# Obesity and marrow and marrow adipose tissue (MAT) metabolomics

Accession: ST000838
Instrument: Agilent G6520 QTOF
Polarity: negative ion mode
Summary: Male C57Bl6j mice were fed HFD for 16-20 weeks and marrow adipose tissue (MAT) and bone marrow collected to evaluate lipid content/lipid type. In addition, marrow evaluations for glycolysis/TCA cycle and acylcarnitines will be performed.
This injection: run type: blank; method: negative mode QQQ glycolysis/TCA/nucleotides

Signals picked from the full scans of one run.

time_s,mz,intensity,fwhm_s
1770,172.832,1.0e4,7
1770,168.836,8.8e3,7
1770,160.843,7.3e3,7
1770,162.840,7.3e3,7
1770,197.809,6.7e3,7
1770,195.812,5.3e3,7
1770,174.830,5.0e3,7
1770,199.805,4.1e3,7
1770,346.880,3.5e3,7
1770,370.871,3.3e3,8
1770,164.837,2.6e3,7
1770,490.804,2.3e3,6
1770,550.769,2.1e3,6
1770,424.857,2.0e3,6
1770,352.859,1.8e3,8
1770,430.837,1.8e3,7
1770,257.820,1.8e3,7
1770,255.822,1.7e3,10
1770,628.749,1.6e3,4
1770,808.647,1.5e3,5
1770,297.825,1.4e3,10
1771,412.825,1.6e3,8
1771,176.828,1.3e3,6
1776,327.019,1.5e3,15
1778,289.911,1.3e3,90
1783,194.911,1.3e3,6
1788,330.918,1.5e3,7
1794,311.170,1.4e3,90
1795,249.032,3.9e3,11
1796,330.922,1.5e3,44
1802,330.979,1.3e3,11
1809,327.018,1.5e3,82
1819,274.053,1.5e3,72
1845,176.046,1.7e3,414
1852,209.935,2.1e3,142
1856,274.054,1.5e3,113
1856,290.905,1.3e3,16
1858,289.910,1.3e3,92
1874,327.019,1.5e3,98
1875,249.975,1.4e3,20
1875,339.035,1.3e3,51
1878,268.902,1.5e3,76
1881,261.058,1.5e3,87
1883,168.990,1.4e3,380
1887,314.907,1.4e3,243
1893,370.870,1.3e3,77
1895,345.091,1.5e3,92
1898,366.889,1.9e3,170
1909,489.281,1.4e3,49
1911,194.908,1.5e3,160
1935,461.270,1.7e3,87
1936,249.976,1.5e3,67
1942,330.921,1.4e3,91
1942,268.903,1.4e3,73
1947,261.059,1.4e3,47
1974,327.018,1.3e3,23
2004,248.045,1.3e3,127
2007,268.904,1.3e3,21
2028,268.902,1.4e3,55
2032,256.238,1.7e3,237
